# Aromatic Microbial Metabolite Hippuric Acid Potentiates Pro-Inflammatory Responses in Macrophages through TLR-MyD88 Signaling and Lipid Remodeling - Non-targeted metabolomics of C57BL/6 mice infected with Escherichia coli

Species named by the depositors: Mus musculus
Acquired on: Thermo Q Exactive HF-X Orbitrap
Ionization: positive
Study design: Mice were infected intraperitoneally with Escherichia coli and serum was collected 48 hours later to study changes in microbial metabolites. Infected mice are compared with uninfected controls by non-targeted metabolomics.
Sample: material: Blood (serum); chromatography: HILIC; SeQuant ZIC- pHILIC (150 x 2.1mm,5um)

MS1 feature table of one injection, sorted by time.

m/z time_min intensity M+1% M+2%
147.102 14.68 1.2e5 - -
81.017 14.68 1.0e5 - -
176.967 14.70 4.2e5 - -
95.997 14.70 1.5e5 - -
118.123 14.70 1.2e5 - -
223.170 14.72 1.1e5 - -
217.108 14.74 5.0e6 - -
137.133 14.74 1.2e5 - -
390.883 14.74 1.2e5 - -
251.001 14.74 1.1e5 - -
371.316 14.74 1.1e5 - -
125.060 14.76 1.5e5 - -
144.110 14.76 1.4e5 - -
264.160 14.76 1.2e5 - -
136.112 14.78 1.7e5 - -
97.029 14.78 1.1e5 - -
212.072 14.80 1.9e5 - -
164.137 14.80 1.0e5 - -
61.040 14.82 1.7e6 - -
212.120 14.82 2.1e5 - -
217.108 14.84 4.6e6 - -
190.108 14.84 1.6e6 - -
105.070 14.84 1.6e5 - -
282.280 14.84 1.2e5 - -
129.066 14.85 1.2e5 - -
352.948 14.85 1.2e5 - -
58.065 14.85 1.1e5 - -
152.128 14.91 4.1e6 - -
61.040 14.93 1.7e6 - -
139.018 14.93 3.4e5 - -
212.107 14.93 1.2e5 - -
155.118 14.93 1.1e5 - -
176.967 14.95 3.8e5 - -
212.091 14.97 6.9e5 - -
282.992 14.99 1.3e5 - -
287.222 14.99 1.2e5 - -
431.909 15.00 1.9e5 - -
124.097 15.02 3.4e6 - -
194.003 15.02 2.0e5 - -
566.847 15.02 1.9e5 - -
91.055 15.04 2.2e6 - -
80.050 15.04 9.8e5 - -
246.170 15.04 1.2e5 - -
61.040 15.06 1.8e6 - -
95.997 15.06 1.3e5 - -
195.102 15.08 2.1e5 - -
246.134 15.08 1.2e5 - -
152.100 15.08 1.1e5 - -
102.055 15.10 1.4e5 - -
212.113 15.10 1.3e5 - -
227.128 15.10 1.2e5 - -
226.181 15.10 1.2e5 - -
360.921 15.10 1.1e5 - -
166.108 15.12 1.6e5 - -
392.916 15.12 1.4e5 - -
157.170 15.14 1.7e5 - -
305.252 15.14 1.6e5 - -
296.972 15.14 1.5e5 - -
194.995 15.14 1.3e5 - -
141.128 15.14 1.2e5 - -
176.968 15.16 4.4e5 - -
193.993 15.16 2.1e5 - -
137.096 15.16 2.1e5 - -
114.089 15.16 1.5e5 - -
352.923 15.16 1.4e5 - -
123.056 15.16 1.3e5 - -
144.139 15.16 1.1e5 - -
217.108 15.17 5.3e6 - -
212.090 15.17 7.0e5 - -
408.855 15.17 1.7e5 - -
121.065 15.17 1.2e5 - -
146.118 15.19 1.8e5 - -
180.102 15.19 1.1e5 - -
127.087 15.21 1.1e5 - -
100.076 15.23 1.1e6 - -
195.123 15.23 1.1e6 - -
215.095 15.23 2.9e5 - -
212.105 15.23 2.4e5 - -
110.060 15.23 1.3e5 - -
58.065 15.23 1.3e5 - -
86.060 15.25 1.4e6 - -
212.102 15.25 6.9e5 - -
163.076 15.25 5.6e5 - -
352.949 15.25 1.2e5 - -
125.038 15.25 1.1e5 - -
61.040 15.29 1.8e6 - -
212.103 15.29 3.0e5 - -
283.176 15.29 1.2e5 - -
218.139 15.29 1.1e5 - -
90.055 15.29 1.1e5 - -
239.139 15.31 4.3e6 - -
172.134 15.31 2.7e6 - -
136.062 15.31 1.0e5 - -
291.640 15.33 2.2e5 - -
393.920 15.33 1.3e5 - -
611.186 15.33 1.0e5 - -
204.160 15.34 1.2e5 - -
371.316 15.34 1.0e5 - -
584.820 15.36 2.3e5 - -
255.945 15.36 2.0e5 - -
